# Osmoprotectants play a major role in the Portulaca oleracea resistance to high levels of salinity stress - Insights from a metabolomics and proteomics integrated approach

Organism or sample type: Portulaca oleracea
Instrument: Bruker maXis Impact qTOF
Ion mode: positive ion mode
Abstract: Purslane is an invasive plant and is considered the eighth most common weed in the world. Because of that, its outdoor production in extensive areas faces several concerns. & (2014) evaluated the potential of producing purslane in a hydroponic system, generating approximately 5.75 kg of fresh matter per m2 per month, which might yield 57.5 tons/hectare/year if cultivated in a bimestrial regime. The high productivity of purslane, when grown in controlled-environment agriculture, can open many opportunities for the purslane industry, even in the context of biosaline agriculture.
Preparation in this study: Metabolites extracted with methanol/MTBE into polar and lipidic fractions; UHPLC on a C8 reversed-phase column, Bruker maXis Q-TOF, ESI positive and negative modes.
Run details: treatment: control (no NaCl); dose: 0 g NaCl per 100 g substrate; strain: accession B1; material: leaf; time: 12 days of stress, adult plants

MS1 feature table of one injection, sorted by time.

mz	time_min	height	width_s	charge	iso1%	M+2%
119.1	0.04	1.3e3	2	-	-	-
186.0	0.05	1.2e3	2	-	-	-
105.0	0.05	1.0e3	1	-	-	-
691.2	0.07	3.0e3	2	-	-	-
367.3	0.07	2.5e3	2	-	-	-
801.7	0.07	2.4e3	1	-	-	-
267.2	0.07	2.1e3	1	-	-	-
449.4	0.07	1.7e3	1	-	-	-
281.1	0.07	1.7e3	1	-	-	-
295.2	0.07	1.5e3	2	-	-	-
537.3	0.08	2.9e3	2	-	-	-
355.3	0.08	2.8e3	2	-	-	-
365.3	0.08	2.7e3	2	-	-	-
581.4	0.08	2.6e3	2	-	-	-
575.4	0.08	2.5e3	2	-	-	-
619.4	0.08	2.4e3	2	-	-	-
829.7	0.08	2.4e3	1	-	-	-
563.5	0.08	2.2e3	2	-	-	-
487.4	0.08	2.1e3	2	-	-	-
385.2	0.08	1.9e3	2	-	-	-
349.2	0.08	1.9e3	2	-	-	-
341.3	0.08	1.8e3	1	-	-	-
625.4	0.08	1.8e3	1	-	-	-
764.2	0.08	1.7e3	1	-	-	-
285.2	0.08	1.7e3	1	-	-	-
591.5	0.09	2.7e3	2	-	-	-
531.4	0.09	2.6e3	2	-	-	-
493.3	0.09	2.5e3	2	-	-	-
449.3	0.09	2.3e3	2	-	-	-
181.1	0.09	2.1e3	3	-	-	-
291.2	0.09	2.1e3	2	-	-	-
122.1	0.09	2.0e3	2	-	-	-
381.3	0.09	1.9e3	2	-	-	-
577.5	0.09	1.9e3	2	-	-	-
765.2	0.09	1.7e3	2	-	-	-
281.2	0.09	1.7e3	1	-	-	-
405.3	0.09	1.6e3	2	-	-	-
309.1	0.09	1.6e3	3	-	-	-
685.4	0.09	1.4e3	2	-	-	-
173.1	0.09	2.6e3	4	-	-	-
239.2	0.09	2.1e3	3	-	-	-
884.8	0.09	2.0e3	2	-	-	-
446.9	0.09	1.8e3	3	-	-	-
237.1	0.09	1.6e3	2	-	-	-
241.1	0.09	1.6e3	3	-	-	-
245.1	0.09	1.3e3	2	-	-	-
283.2	0.09	1.1e3	2	-	-	-
703.4	0.10	2.8e3	3	-	-	-
378.9	0.10	1.7e3	3	-	-	-
211.1	0.10	1.6e3	2	-	-	-
669.4	0.10	1.4e3	3	-	-	-
861.5	0.10	3.0e3	3	-	-	-
975.5	0.10	2.8e3	3	1	54	-
907.5	0.10	2.1e3	2	-	-	-
861.8	0.10	1.5e3	2	-	-	-
135.0	0.10	1.4e3	5	-	-	-
952.8	0.11	2.8e3	3	-	-	-
884.5	0.11	2.5e3	2	-	-	-
288.9	0.11	2.4e3	4	-	-	-
424.9	0.11	1.7e3	3	-	-	-
738.8	0.12	2.4e3	3	-	-	-
175.0	0.15	1.7e3	5	-	-	-
218.0	0.19	1.5e3	8	-	-	-
238.0	0.20	1.4e3	3	-	-	-
119.1	0.21	1.7e3	5	-	-	-
285.3	0.22	1.1e3	1	-	-	-
236.0	0.23	1.7e3	6	-	-	-
103.1	0.24	2.2e3	37	-	-	-
236.0	0.30	1.3e3	4	-	-	-
105.0	0.32	1.6e3	2	-	-	-
220.0	0.37	1.2e3	2	-	-	-
218.0	0.38	1.7e3	11	-	-	-
119.1	0.46	1.7e3	6	-	-	-
149.0	0.56	2.8e3	35	-	-	-
218.0	0.58	1.7e3	2	-	-	-
160.0	0.66	1.5e3	3	-	-	-
285.3	0.66	1.4e3	2	-	-	-
160.0	0.70	2.7e3	2	-	-	-
177.0	0.70	2.4e3	46	-	-	-
218.0	0.71	1.6e3	7	-	-	-
316.0	0.75	2.4e3	4	-	-	-
542.9	0.76	3.0e3	3	-	-	-
446.0	0.76	2.2e3	2	-	-	-
649.4	0.76	2.0e3	3	-	-	-
193.1	0.76	1.9e3	3	-	-	-
532.9	0.76	1.9e3	3	-	-	-
630.9	0.76	1.7e3	3	-	-	-
629.9	0.76	1.5e3	2	-	-	-
497.9	0.76	1.4e3	3	-	-	-
763.4	0.76	1.4e3	2	-	-	-
405.9	0.76	1.2e3	2	-	-	-
543.9	0.76	3.0e3	3	-	-	-
868.8	0.76	2.5e3	3	1	76	-
119.6	0.76	2.3e3	4	-	-	-
284.0	0.76	2.3e3	3	-	-	-
317.0	0.76	2.2e3	4	-	-	-
496.9	0.76	2.2e3	3	-	-	-
498.9	0.76	2.2e3	3	-	-	-
705.9	0.76	2.1e3	3	-	-	-
282.0	0.76	2.1e3	4	-	-	-
707.4	0.76	2.0e3	3	-	-	-
86.5	0.76	2.0e3	4	-	-	-
611.9	0.76	1.9e3	3	-	-	-
136.1	0.76	1.7e3	4	-	-	-
692.9	0.76	1.6e3	2	-	-	-
507.4	0.76	1.6e3	2	-	-	-
472.9	0.76	1.5e3	2	-	-	-
554.9	0.77	2.9e3	3	-	-	-
471.9	0.77	2.8e3	4	-	-	-
706.4	0.77	2.6e3	2	-	-	-
449.9	0.77	2.5e3	3	-	-	-
487.0	0.77	2.5e3	2	-	-	-
296.9	0.77	2.5e3	4	-	-	-
469.9	0.77	2.4e3	4	-	-	-
101.0	0.77	2.4e3	6	-	-	-
305.1	0.77	2.3e3	3	-	-	-
384.9	0.77	2.3e3	4	-	-	-
375.0	0.77	2.2e3	2	-	-	-
658.9	0.77	2.2e3	3	-	-	-
489.0	0.77	2.2e3	1	-	-	-
650.9	0.77	2.2e3	3	-	-	-
649.9	0.77	2.1e3	3	-	-	-
506.9	0.77	1.9e3	2	-	-	-
869.3	0.77	1.9e3	2	-	-	-
581.9	0.77	1.8e3	2	-	-	-
764.9	0.77	1.7e3	2	-	-	-
634.9	0.77	1.7e3	2	-	-	-
347.0	0.77	1.7e3	3	-	-	-
752.9	0.77	1.7e3	2	-	-	-
870.8	0.77	1.6e3	2	-	-	-
534.9	0.77	1.5e3	2	-	-	-
553.9	0.77	1.4e3	2	-	-	-
716.9	0.77	1.4e3	2	-	-	-
226.0	0.77	1.3e3	2	-	-	-
570.9	0.77	1.3e3	2	-	-	-
151.0	0.77	2.9e3	5	-	-	-
754.9	0.77	2.9e3	3	1	73	-
556.4	0.77	2.7e3	3	1	45	-
582.4	0.77	2.7e3	4	-	-	-
469.0	0.77	2.4e3	3	-	-	-
413.9	0.77	2.4e3	6	-	-	-
706.9	0.77	2.3e3	4	-	-	-
471.0	0.77	2.2e3	2	-	-	-
82.0	0.77	2.2e3	4	-	-	-
610.9	0.77	2.2e3	3	-	-	-
554.4	0.77	2.1e3	2	-	-	-
90.5	0.77	2.1e3	4	-	-	-
272.0	0.77	2.1e3	3	-	-	-
707.9	0.77	2.1e3	4	-	-	-
650.4	0.77	2.0e3	3	-	-	-
518.9	0.77	1.9e3	3	-	-	-
763.9	0.77	1.8e3	3	-	-	-
762.9	0.77	1.7e3	1	-	-	-
569.4	0.77	1.7e3	2	-	-	-
698.9	0.77	1.6e3	2	-	-	-
656.9	0.77	1.6e3	2	-	-	-
450.9	0.77	1.5e3	3	-	-	-
424.0	0.77	1.5e3	3	-	-	-
156.1	0.77	1.4e3	2	-	-	-
568.9	0.77	1.4e3	3	-	-	-
670.8	0.77	1.4e3	2	-	-	-
657.9	0.77	1.4e3	3	-	-	-
697.9	0.77	1.4e3	3	-	-	-
557.9	0.77	1.3e3	2	-	-	-
499.9	0.77	1.2e3	2	-	-	-
470.9	0.78	3.0e3	4	-	-	-
273.0	0.78	2.4e3	4	-	-	-
383.9	0.78	2.3e3	3	-	-	-
753.9	0.78	2.1e3	3	-	-	-
374.0	0.78	2.0e3	4	-	-	-
115.0	0.78	1.9e3	4	-	-	-
659.9	0.78	1.8e3	2	-	-	-
569.9	0.78	1.8e3	3	-	-	-
273.0	0.78	1.7e3	3	-	-	-
95.1	0.78	1.7e3	4	-	-	-
535.4	0.78	1.6e3	3	-	-	-
570.4	0.78	1.5e3	2	-	-	-
75.5	0.78	3.0e3	4	-	-	-
431.9	0.78	3.0e3	2	-	-	-
173.1	0.78	3.0e3	6	-	-	-
158.0	0.78	2.6e3	6	-	-	-
231.9	0.78	1.9e3	3	-	-	-
628.9	0.78	1.7e3	2	-	-	-
161.1	0.78	1.5e3	3	-	-	-
249.9	0.78	1.5e3	3	-	-	-
726.9	0.78	1.1e3	3	-	-	-
102.0	0.79	1.7e3	5	-	-	-
140.1	0.79	1.7e3	4	-	-	-
274.0	0.79	1.1e3	2	-	-	-
176.0	0.80	2.2e3	4	-	-	-
142.0	0.82	2.5e3	4	-	-	-
160.0	0.82	1.6e3	5	-	-	-
156.0	0.84	2.9e3	3	-	-	-
426.8	0.84	2.0e3	1	-	-	-
276.9	0.84	1.8e3	2	-	-	-
404.8	0.84	1.6e3	1	-	-	-
472.8	0.85	2.4e3	2	-	-	-
526.8	0.85	1.7e3	1	-	-	-
456.8	0.85	1.6e3	1	-	-	-
442.8	0.85	1.5e3	1	-	-	-
